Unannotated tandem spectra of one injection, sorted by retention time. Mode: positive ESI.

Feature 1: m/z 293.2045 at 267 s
strong (>30%): 111.116 115.061 160.137 237.106
medium (5-30%): 101.066 103.892 105.068 111.085 149.130 159.016 164.003 164.919 193.164 204.963 220.092 229.999 236.133 246.197 265.080 272.920 273.219 274.174 275.170 278.129 291.195

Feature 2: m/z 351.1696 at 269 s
strong (>30%): 93.075 103.975 151.020 186.932 203.147 270.948 285.155 289.131 289.212 291.117 291.154 311.929 320.190 339.047 349.181 349.243
medium (5-30%): 313.717

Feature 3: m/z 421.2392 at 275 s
strong (>30%): 109.943 125.031 145.102 151.039 158.065 163.118 187.046 195.881 200.980 203.059 207.065 207.097 213.111 264.899 276.724 297.120 342.902 344.078 364.155 376.130 376.663 383.148 385.239 395.227 399.265 403.239 419.196 419.263
medium (5-30%): 366.430 419.438

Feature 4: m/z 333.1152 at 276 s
strong (>30%): 107.972 178.104 205.055 267.191 271.115 274.115 277.996 288.238 292.007 293.175 310.126 331.114 331.202
medium (5-30%): 277.171

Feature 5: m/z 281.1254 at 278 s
strong (>30%): 103.056 116.071 121.108 133.068 133.855 141.077 145.026 153.125 157.063 167.143 173.094 175.024 179.989 181.820 181.916 193.829 197.059 207.140 211.080 213.091 220.099 223.099 223.197 224.123 225.095 235.147 239.053 239.103 243.222 261.121 262.112 265.249 279.192
medium (5-30%): 97.103 147.084 227.103

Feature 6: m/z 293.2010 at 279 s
strong (>30%): 160.134
medium (5-30%): 90.937 96.082 100.078 102.097 110.915 111.047 116.120 120.938 135.126 140.108 140.820 143.151 158.120 161.138 173.076 177.160 183.099 193.120 198.155 201.164 205.120 209.118 211.074 224.985 231.981 235.144 259.157 264.152 273.216 276.119 277.221 290.113 291.129 291.197

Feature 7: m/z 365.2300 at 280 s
strong (>30%): 113.142 126.059 135.064 167.074 178.960 192.140 194.195 195.103 238.298 240.237 244.098 262.216 263.218 270.791 272.970 280.234 303.188 307.214 307.270 308.272 314.801 321.296 321.759 329.133 347.150 362.984 363.169 363.216 363.245 365.231
medium (5-30%): 128.894 132.952 239.996 308.747

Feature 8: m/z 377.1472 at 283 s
strong (>30%): 107.085 109.066 149.099 151.076 164.981 197.109 249.092 295.200 317.044 318.161 332.220 333.959 347.005 358.109 360.134 375.221 375.260
medium (5-30%): 159.140 280.994 363.909

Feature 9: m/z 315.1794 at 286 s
strong (>30%): 132.102 149.060 207.226 239.901 245.076 247.092 256.263 257.187 276.036 280.201 294.134 303.133
medium (5-30%): 163.047

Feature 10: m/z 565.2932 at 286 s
strong (>30%): 175.071 181.059 209.110 213.114 217.092 227.127 251.141 254.088 282.324 301.155 305.209 306.179 309.115 319.198 321.103 353.134 360.146 371.163 375.244 379.291 389.222 392.827 397.221 405.269 410.917 505.043 506.220 523.268 527.788 545.304 545.347 548.263 562.347 563.361 563.487 565.295

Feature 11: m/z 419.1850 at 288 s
strong (>30%): 234.129 264.133 265.136 268.103 275.121 276.139 288.979 308.191 325.037 335.350 344.116 347.186 359.138 362.392 371.154 377.039 382.285 384.794 385.189 399.178 416.335 417.063 417.237 417.371
medium (5-30%): 99.022 118.036 193.140 365.159

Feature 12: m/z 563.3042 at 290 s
strong (>30%): 139.073 232.081 273.194 372.154 409.256 447.653 448.828 505.361 506.306 546.689 561.351 561.401
medium (5-30%): 147.118 166.093 175.098 199.087 247.067 323.225 323.973 365.045 367.170 368.326 387.250 389.183 421.259 443.226 450.237 459.063 461.129 475.243 504.212 505.178 510.316 543.275 545.359 549.904

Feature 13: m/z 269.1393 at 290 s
strong (>30%): 77.997 91.059 158.964 164.928 166.046 171.097 176.909 187.109 210.092 211.097 214.205 223.130 224.141 226.115 229.223 230.943 247.991 249.150 267.155
medium (5-30%): 99.018 229.286 267.270

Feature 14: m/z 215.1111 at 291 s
strong (>30%): 103.992 144.000 144.081 153.981 163.042 174.114 174.998 182.086 193.060 194.018 196.992 198.060 212.862 213.114 213.137
medium (5-30%): 126.053

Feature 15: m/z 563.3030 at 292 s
strong (>30%): 232.006 409.280 537.045 561.332
medium (5-30%): 194.109 213.117 223.058 223.802 251.011 265.185 293.169 309.087 315.165 317.288 351.218 367.784 369.974 370.123 377.155 432.123 433.419 444.828 490.270 494.973 507.304 510.653 525.176 525.245 534.875 542.315 544.281 548.379 561.270 561.406 561.717

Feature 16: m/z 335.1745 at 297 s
strong (>30%): 91.059 169.016 188.028 212.244 231.049 233.183 254.031 277.175 299.275 305.163 316.169 319.184 324.815 333.158 333.210
medium (5-30%): 120.872 120.892 218.137 229.895 255.986 262.896 268.948 295.730 316.279

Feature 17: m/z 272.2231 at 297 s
strong (>30%): 111.123 254.247 256.253
medium (5-30%): 133.108 171.082 185.071 188.883 199.980 211.117 232.078 236.235 248.223 255.244 255.267

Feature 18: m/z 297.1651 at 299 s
strong (>30%): 109.102 111.119 190.066 236.985 237.220 257.244 276.149
medium (5-30%): 151.916 155.117 170.920 181.067 181.155 217.104 237.095 297.169

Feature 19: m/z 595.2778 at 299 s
strong (>30%): 190.121 249.145 307.116 310.271 319.116 323.153 335.179 363.256 377.193 442.154 513.206 525.281 530.191 586.625 593.317
medium (5-30%): 141.030 237.058 237.190 246.027 309.156 369.193 371.154 387.191 395.268 432.988 440.219 445.180 463.936 493.261 533.311 536.289 561.354 575.210 577.365 581.311 592.394

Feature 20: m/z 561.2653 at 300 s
strong (>30%): 143.091 162.111 195.857 223.138 226.956 227.135 232.136 235.126 235.168 274.096 289.751 336.889 337.193 340.218 345.208 347.209 349.928 369.213 369.955 371.020 377.193 401.212 403.241 441.246 467.027 480.406 505.186 523.272 523.818 526.326 529.261 543.314 550.095 558.077 559.279 559.334

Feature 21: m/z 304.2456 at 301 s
strong (>30%): 199.011 256.269 268.266 269.266 286.275 287.273
medium (5-30%): 138.928 149.141 160.945 179.109 187.030 195.103 199.857 205.203 213.178 226.255 228.954 231.899 238.258 242.255 247.139 250.249 251.251 259.141 263.122 270.274 274.824 285.278 285.906 287.203 289.057

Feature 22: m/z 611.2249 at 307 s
strong (>30%): 197.084 218.078 222.087 234.869 246.014 246.954 258.952 261.108 283.951 298.948 305.260 323.146 351.139 405.212 405.934 411.207 417.241 455.233 464.914 467.251 495.257 497.132 522.853 524.820 550.557 551.211 553.358 558.275 564.985 572.626 576.323 579.360 590.400 597.364 601.008 609.246

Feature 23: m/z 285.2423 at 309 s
strong (>30%): 97.070 139.116 201.181 225.146 226.148 239.205 244.988 247.223 256.113 267.149 268.261 270.166 274.125 283.130
medium (5-30%): 208.046

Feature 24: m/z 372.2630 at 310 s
strong (>30%): 83.930 223.088 241.080 253.215 254.220 308.244 312.191 313.206 327.187 369.308
medium (5-30%): 175.027 192.852 194.919 223.219 227.941 235.969 254.247 296.199 316.120 356.086 370.280

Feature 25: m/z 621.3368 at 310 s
strong (>30%): 123.085 135.002 135.085 211.094 275.326 289.199 290.114 292.080 295.131 313.208 342.869 345.117 345.195 376.270 413.276 435.220 457.129 490.966 502.176 505.379 506.113 506.995 521.056 521.121 552.282 562.335 562.746 565.298 583.300 591.813 602.350 603.367 605.583 618.367 618.521 619.378

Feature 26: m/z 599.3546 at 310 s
strong (>30%): 105.076 117.098 123.090 153.167 175.132 181.056 270.130 273.177 291.183 291.216 314.837 330.879 334.160 349.970 351.229 361.113 395.205 397.217 401.221 413.212 436.972 443.205 445.374 447.240 450.204 467.238 485.277 509.718 517.874 561.331 561.397 582.339 583.314 584.310 596.810 597.265

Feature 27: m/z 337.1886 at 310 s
strong (>30%): 153.883 190.154 196.105 200.972 225.120 243.999 263.002 277.132 277.185 279.076 298.980 321.187 335.215 335.295 337.193
medium (5-30%): 264.871

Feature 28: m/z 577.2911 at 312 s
strong (>30%): 132.989 137.100 153.099 171.134 226.175 226.241 227.129 253.021 262.990 277.218 278.183 281.165 289.176 291.149 386.381 387.228 390.240 392.255 414.344 415.233 419.187 435.260 437.218 439.276 461.295 464.189 494.080 519.329 521.625 533.325 536.095 539.326 540.259 559.342 574.204 575.346

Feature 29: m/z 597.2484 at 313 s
strong (>30%): 117.076 139.078 210.052 232.157 233.174 237.144 240.175 268.263 269.114 275.124 283.153 287.280 308.688 309.730 313.972 337.920 385.126 407.306 439.196 441.217 445.197 449.536 450.182 458.138 475.281 494.933 496.284 505.342 508.322 513.237 528.094 549.311 559.347 566.310 595.279 595.345

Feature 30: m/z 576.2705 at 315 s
strong (>30%): 107.052 125.098 135.080 139.111 153.098 171.105 221.148 227.148 237.110 247.990 248.135 267.159 291.158 299.719 311.196 316.148 317.175 325.989 350.181 387.233 388.241 389.249 401.248 415.228 416.242 417.237 429.220 433.236 438.246 445.268 512.958 517.131 527.130 537.357 538.355 550.954

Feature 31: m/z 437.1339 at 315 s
strong (>30%): 108.094 138.036 183.099 189.112 197.098 214.899 229.979 233.149 263.151 284.854 286.219 287.165 293.148 345.242 350.099 355.227 368.242 390.251 392.207 397.399 402.193 410.227 411.348 419.292 435.206 435.276
medium (5-30%): 295.730 346.293 350.997 379.992

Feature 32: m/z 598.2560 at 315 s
strong (>30%): 110.039 209.055 239.118 245.069 267.045 286.326 297.097 348.025 356.176 395.204 407.258 408.065 413.223 416.855 418.173 436.096 455.182 455.225 460.927 463.006 466.958 479.246 493.058 501.119 517.918 521.211 521.380 541.069 541.161 595.354 596.330
medium (5-30%): 330.991 458.329 503.300 533.270 596.732

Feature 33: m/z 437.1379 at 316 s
strong (>30%): 137.158 187.128 197.109 225.117 276.003 351.158 353.010 368.426 418.031 418.263 434.298 435.194 435.264
medium (5-30%): 175.148 210.095 213.108 229.021 335.084 348.222 353.193 381.161 384.916 393.024 407.254 413.017
weak (<5%): 309.727

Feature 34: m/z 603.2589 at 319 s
strong (>30%): 227.128 415.232 585.322
medium (5-30%): 87.058 125.102 139.029 171.114 189.115 228.124 277.178 291.152 318.303 319.305 334.942 379.206 380.214 391.869 393.222 397.222 398.226 404.756 411.256 418.243 430.252 439.193 543.202 549.305 550.311 567.310 567.392 568.312 586.345 587.340 600.826 601.337 601.371

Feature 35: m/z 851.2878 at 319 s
strong (>30%): 437.191 438.198
medium (5-30%): 125.981 135.006 175.915 198.910 209.827 258.053 284.962 285.109 377.209 405.782 435.236 439.203 447.502 453.080 459.174 475.113 490.993 492.251 529.051 600.311 647.296 660.930 679.253 716.143 755.863 764.202 768.771 797.526 809.348 837.476 840.807 848.383 849.427 849.510

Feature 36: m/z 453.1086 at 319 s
strong (>30%): 101.064 131.011 245.958 272.156 304.115 309.248 319.195 335.186 353.280 368.010 368.189 395.019 401.269 403.232 409.184 415.139 417.250 433.278 434.315 438.168 444.220 451.205 451.260
medium (5-30%): 142.970 266.162 358.890

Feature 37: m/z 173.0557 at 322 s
strong (>30%): 88.986 100.077 125.990 130.968 131.045 142.075 158.005
medium (5-30%): 129.132

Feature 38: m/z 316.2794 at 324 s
strong (>30%): 157.101 171.097 194.151 264.768 266.152 279.110 286.297 291.162 314.337 316.279

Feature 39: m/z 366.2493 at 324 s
strong (>30%): 121.008 164.946 173.931 223.139 242.819 244.989 261.150 270.023 275.122 276.093 297.180 298.952 321.107 324.134 343.972 346.350 349.222 349.255 364.311 364.707
medium (5-30%): 304.254

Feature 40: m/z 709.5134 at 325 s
strong (>30%): 366.299 367.295 518.073 624.534 664.455 694.230 707.378
medium (5-30%): 135.004 204.161 219.135 270.992 363.212 366.240 367.208 368.254 375.214 382.173 382.924 399.179 437.211 438.276 468.922 469.232 518.667 523.960 545.913 621.410 628.295 688.370 690.413 693.349 695.384 705.326 706.326 706.426 707.495

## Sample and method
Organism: Homo sapiens
Acquired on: maXis
Preparation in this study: Moist swabs (50% ethanol), extracted in ethanol-water (1:1); reverse-phase C18 LC, ESI positive, Bruker maXis Impact MS/MS.
Study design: Skin swabs from many body sites of two healthy volunteers were analysed by LC-MS/MS to map the molecular composition of the skin surface in 3D. Beauty products used by the subjects and blanks are also included.
Sample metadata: method: electrospray ionization (positive), C18 reverse phase, maXis Impact; extract: ethanol-water (1:1); material: skin swab; clinical group: healthy
Data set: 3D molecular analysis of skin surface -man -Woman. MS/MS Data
